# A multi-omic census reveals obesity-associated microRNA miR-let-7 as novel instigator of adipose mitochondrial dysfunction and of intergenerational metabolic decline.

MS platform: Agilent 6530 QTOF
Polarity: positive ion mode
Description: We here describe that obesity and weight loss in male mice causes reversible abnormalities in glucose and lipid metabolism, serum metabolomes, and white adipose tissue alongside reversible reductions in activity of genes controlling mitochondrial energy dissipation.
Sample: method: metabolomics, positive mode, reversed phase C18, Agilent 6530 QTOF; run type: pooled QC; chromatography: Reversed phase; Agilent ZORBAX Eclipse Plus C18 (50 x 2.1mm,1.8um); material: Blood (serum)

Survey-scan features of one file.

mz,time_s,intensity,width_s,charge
1006.7550,514,5.3e2,2,-
374.2204,514,5.1e2,2,-
104.0372,514,1.1e3,18,-
329.1947,514,1.1e3,3,-
537.8722,514,8.5e2,5,-
922.5411,514,6.3e2,3,-
817.6456,514,6.1e2,3,-
313.1718,514,5.3e2,7,-
150.0268,515,1.9e3,53,-
424.4851,515,1.5e3,2,-
304.1753,515,8.8e2,15,-
213.1162,515,8.8e2,2,-
435.2030,515,6.6e2,4,-
474.9431,515,6.6e2,4,-
313.1662,515,5.3e2,6,-
363.2144,515,1.3e3,5,-
969.7319,515,1.0e3,43,1
194.1459,515,9.4e2,12,-
672.5066,515,8.4e2,3,-
452.2050,515,7.4e2,8,-
760.8142,515,7.4e2,7,-
718.8434,515,6.6e2,6,-
403.2277,515,6.4e2,3,-
814.8768,515,4.8e2,7,-
473.2653,515,1.6e3,5,-
491.3730,515,1.2e3,9,2
558.4154,515,8.4e2,5,-
353.3393,515,8.0e2,13,-
786.8204,515,7.2e2,14,-
990.7682,515,6.7e2,18,-
336.3053,515,6.7e2,5,-
274.1981,515,6.6e2,3,-
141.1262,515,6.4e2,5,-
624.8412,515,6.3e2,5,-
581.2920,515,6.0e2,3,-
355.2797,515,5.0e2,2,-
984.7184,516,1.2e3,46,-
341.2544,516,9.8e2,2,-
546.3935,516,7.1e2,23,-
493.8478,516,6.4e2,8,-
326.8747,516,6.3e2,5,-
115.0832,516,5.9e2,6,-
277.1087,516,5.6e2,7,-
448.3501,516,1.7e3,51,-
407.2040,516,1.4e3,4,-
326.5688,516,8.3e2,3,-
643.4297,516,8.1e2,4,-
256.1815,516,7.9e2,5,-
503.1577,516,7.8e2,17,-
515.8704,516,7.7e2,6,-
916.4220,516,7.5e2,14,-
771.4855,516,6.7e2,18,-
365.2759,517,1.1e3,5,-
487.1717,517,9.9e2,10,-
895.4938,517,8.7e2,15,-
854.5808,517,8.7e2,10,-
513.8912,517,8.2e2,5,-
1027.6630,517,7.0e2,4,-
727.4692,517,5.1e2,5,-
431.9214,517,4.3e2,5,-
343.2945,518,1.2e3,5,-
628.4951,518,8.6e2,8,-
1008.7367,518,8.6e2,6,-
309.1312,518,8.4e2,7,-
1000.7148,518,8.1e2,8,-
289.1732,518,7.6e2,4,-
582.8711,518,7.2e2,7,-
372.2258,518,5.9e2,4,-
428.3005,518,5.8e2,9,-
562.3519,518,5.7e2,4,-
239.1499,518,1.6e3,42,-
92.9332,518,8.6e2,27,-
1012.6843,518,7.8e2,6,-
482.2278,518,7.7e2,4,-
102.2361,518,7.2e2,7,-
213.1128,518,7.0e2,5,-
944.6978,518,6.5e2,18,-
956.7434,518,4.5e2,8,-
343.3687,519,1.3e3,6,-
147.1104,519,1.1e3,5,-
378.9037,519,1.1e3,3,-
679.4738,519,8.1e2,22,-
567.3010,519,7.4e2,5,-
474.9359,519,6.7e2,8,-
216.9252,520,1.2e3,10,-
116.1067,520,1.0e3,28,-
1027.6506,520,9.7e2,22,-
118.1198,520,9.1e2,5,-
927.7264,520,8.6e2,19,-
514.8808,520,8.3e2,5,-
352.8991,520,8.2e2,13,-
874.6277,520,8.1e2,11,-
212.1256,520,7.6e2,3,-
387.2296,520,6.0e2,8,-
637.2975,520,5.5e2,8,-
759.2295,520,5.4e2,10,-
496.4187,520,1.7e3,13,-
540.4444,520,1.6e3,11,-
364.3431,520,1.2e3,4,-
329.2058,520,1.2e3,3,-
